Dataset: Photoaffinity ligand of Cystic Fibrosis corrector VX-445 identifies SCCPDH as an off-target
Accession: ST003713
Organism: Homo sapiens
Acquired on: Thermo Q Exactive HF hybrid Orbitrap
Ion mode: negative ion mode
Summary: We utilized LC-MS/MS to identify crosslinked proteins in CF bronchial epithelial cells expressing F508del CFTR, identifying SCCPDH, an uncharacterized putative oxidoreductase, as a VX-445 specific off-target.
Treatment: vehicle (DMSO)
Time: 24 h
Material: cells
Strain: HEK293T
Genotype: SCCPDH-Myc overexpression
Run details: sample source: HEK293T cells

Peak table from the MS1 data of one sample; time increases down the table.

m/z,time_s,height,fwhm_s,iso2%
89.024,1145,1.6e5,12,-
104.025,1145,4.5e4,7,-
121.040,1145,3.6e4,44,-
78.959,1148,7.6e4,5,-
132.867,1149,1.4e5,7,-
78.959,1152,7.6e4,2,-
90.010,1153,5.3e4,6,-
106.041,1154,6.3e4,5,-
78.959,1154,7.7e4,7,-
134.046,1156,6.1e4,12,-
106.040,1156,8.4e4,3,-
90.010,1156,5.3e4,3,-
132.867,1156,1.4e5,8,-
83.025,1156,3.3e4,189,-
90.010,1158,5.6e4,3,-
89.024,1158,1.6e5,11,-
132.867,1158,1.5e5,2,-
134.046,1159,6.4e4,11,-
95.025,1160,4.1e4,15,-
107.025,1160,5.7e4,5,-
146.965,1160,9.1e4,32,-
90.010,1160,5.5e4,13,-
191.019,1160,5.2e4,36,-
174.955,1161,1.6e5,10,-
146.938,1163,4.1e4,213,-
95.025,1163,3.6e4,18,-
104.025,1164,4.5e4,22,-
96.970,1165,2.1e5,3,-
107.025,1166,5.7e4,13,-
132.867,1168,1.3e5,4,-
96.969,1170,2.1e5,2,-
78.959,1170,7.9e4,23,-
134.046,1170,6.1e4,1,-
89.024,1170,1.5e5,9,-
174.955,1171,1.6e5,10,-
134.046,1171,5.8e4,3,-
134.046,1174,6.0e4,2,-
132.867,1174,1.4e5,5,-
106.041,1175,9.2e4,3,-
132.867,1176,1.3e5,1,-
104.025,1176,4.2e4,15,-
132.867,1177,1.3e5,2,-
174.956,1177,1.5e5,2,-
89.024,1177,1.5e5,7,-
146.965,1179,8.4e4,3,-
146.965,1180,8.3e4,1,-
106.041,1180,6.8e4,17,-
190.928,1180,5.7e4,50,-
174.955,1181,1.5e5,16,-
146.965,1182,8.4e4,2,-
78.959,1182,7.6e4,6,-
96.970,1183,2.2e5,7,-
107.025,1183,5.6e4,37,-
134.046,1184,6.1e4,11,-
96.970,1187,2.1e5,6,-
89.024,1187,1.4e5,6,-
191.019,1188,4.4e4,125,-
78.959,1191,7.6e4,5,-
89.024,1191,1.5e5,5,-
146.965,1191,8.7e4,10,-
90.010,1193,5.7e4,33,-
96.970,1193,2.1e5,3,-
89.024,1193,1.6e5,3,-
134.046,1193,6.4e4,10,-
132.867,1196,1.4e5,25,-
89.024,1197,1.5e5,3,-
96.970,1198,2.1e5,9,-
174.955,1200,1.5e5,12,-
78.959,1200,7.3e4,13,-
134.046,1200,6.2e4,3,-
146.965,1200,8.8e4,10,-
121.040,1201,3.6e4,303,-
146.965,1203,8.6e4,3,-
132.867,1204,1.3e5,4,-
134.046,1204,5.9e4,5,-
96.969,1206,2.0e5,2,-
146.965,1206,8.8e4,2,-
132.867,1208,1.4e5,3,-
96.970,1208,2.0e5,2,-
78.959,1210,7.9e4,5,-
89.024,1210,1.5e5,17,-
134.046,1210,6.9e4,12,-
132.867,1211,1.4e5,3,-
174.955,1212,1.4e5,14,-
104.025,1212,4.6e4,42,-
146.965,1212,9.3e4,21,-
132.867,1212,1.4e5,3,-
96.969,1214,2.1e5,12,-
78.959,1214,7.2e4,14,-
107.025,1218,5.5e4,50,-
132.867,1220,1.4e5,16,-
89.024,1220,1.4e5,3,-
134.046,1221,6.0e4,6,-
90.010,1223,5.7e4,57,-
89.024,1224,1.5e5,10,-
96.970,1224,2.1e5,5,-
96.970,1228,2.0e5,6,-
95.025,1232,3.7e4,309,-
174.955,1232,1.4e5,8,-
132.867,1234,1.4e5,4,-
174.955,1235,1.3e5,12,-
96.969,1238,1.9e5,13,-
146.965,1239,8.9e4,8,-
146.965,1243,8.9e4,9,-
104.025,1246,4.4e4,269,-
89.024,1246,1.4e5,11,-
174.955,1248,1.3e5,168,-
78.959,1252,7.2e4,30,-
96.970,1253,1.9e5,10,-
134.046,1253,6.4e4,40,-
132.867,1255,1.4e5,35,-
96.969,1256,1.9e5,2,-
164.956,1256,4.1e4,530,-
78.959,1257,6.9e4,4,-
106.040,1262,1.1e5,2,-
134.046,1266,6.0e4,29,-
90.010,1266,5.5e4,25,-
78.959,1266,7.0e4,8,-
146.965,1268,9.4e4,25,-
78.959,1272,6.5e4,17,-
89.024,1278,1.4e5,7,-
96.970,1279,1.9e5,22,-
132.867,1281,1.3e5,14,-
89.024,1285,1.5e5,10,-
132.867,1285,1.4e5,5,-
96.970,1289,1.8e5,6,-
132.867,1290,1.3e5,2,-
78.959,1290,6.7e4,2,-
96.970,1293,1.8e5,4,-
96.970,1297,1.8e5,3,-
96.969,1299,1.8e5,15,-
89.024,1301,1.4e5,8,-
134.046,1309,5.7e4,20,-
90.010,1309,5.3e4,267,-
146.965,1311,9.7e4,392,-
96.969,1319,1.8e5,21,-
78.959,1327,6.2e4,211,-
96.970,1334,1.7e5,8,-
89.024,1338,1.4e5,4,-
89.024,1346,1.4e5,22,-
106.040,1370,9.9e4,2,-
89.024,1370,1.5e5,13,-
96.970,1374,1.6e5,5,-
96.970,1377,1.6e5,24,-
254.926,1382,2.1e4,481,-
106.041,1392,1.1e5,2,-
96.970,1405,1.5e5,29,-
106.041,1416,9.3e4,2,-
106.041,1421,8.0e4,2,-
96.970,1427,1.3e5,2,-
106.041,1431,1.0e5,1,-
106.040,1456,9.7e4,1,-
106.040,1467,1.3e5,2,-
106.041,1476,1.3e5,1,-
106.040,1481,6.6e4,2,-
106.040,1500,1.7e5,1,-
106.041,1504,1.9e5,1,-
106.041,1506,1.6e5,2,-
106.041,1524,1.2e5,1,-
106.040,1537,1.3e5,3,-
106.041,1548,1.6e5,2,-
106.040,1553,1.7e5,1,-
106.041,1554,1.1e5,1,-
106.041,1576,1.5e5,1,-
106.041,1581,2.3e5,1,-
106.040,1595,1.7e5,2,-
106.041,1607,1.3e5,1,-
106.040,1618,1.5e5,1,-
106.040,1623,1.6e5,2,-
106.040,1631,1.3e5,4,-
106.040,1641,1.4e5,2,-
106.040,1661,9.0e4,1,-
106.040,1669,1.7e5,1,-
106.040,1674,2.1e5,1,-
106.041,1682,1.7e5,4,-
106.041,1688,1.6e5,1,-
106.040,1696,1.1e5,5,-
106.040,1704,1.4e5,3,-
106.041,1711,1.3e5,2,-
106.040,1714,1.5e5,2,-
134.894,1716,3.0e4,45,-
83.025,1728,3.3e4,2,-
106.041,1738,1.9e5,1,-
106.040,1741,1.2e5,1,-
106.040,1747,2.3e5,1,-
83.025,1747,3.1e4,1,-
106.040,1751,1.8e5,2,-
136.862,1762,2.1e4,2,-
106.041,1764,1.4e5,1,-
83.025,1769,2.9e4,1,-
106.040,1771,1.4e5,1,-
136.862,1776,2.2e4,2,-
106.040,1784,1.3e5,2,-
106.040,1789,1.7e5,2,-
136.862,1795,2.1e4,2,-
106.040,1795,1.5e5,1,-
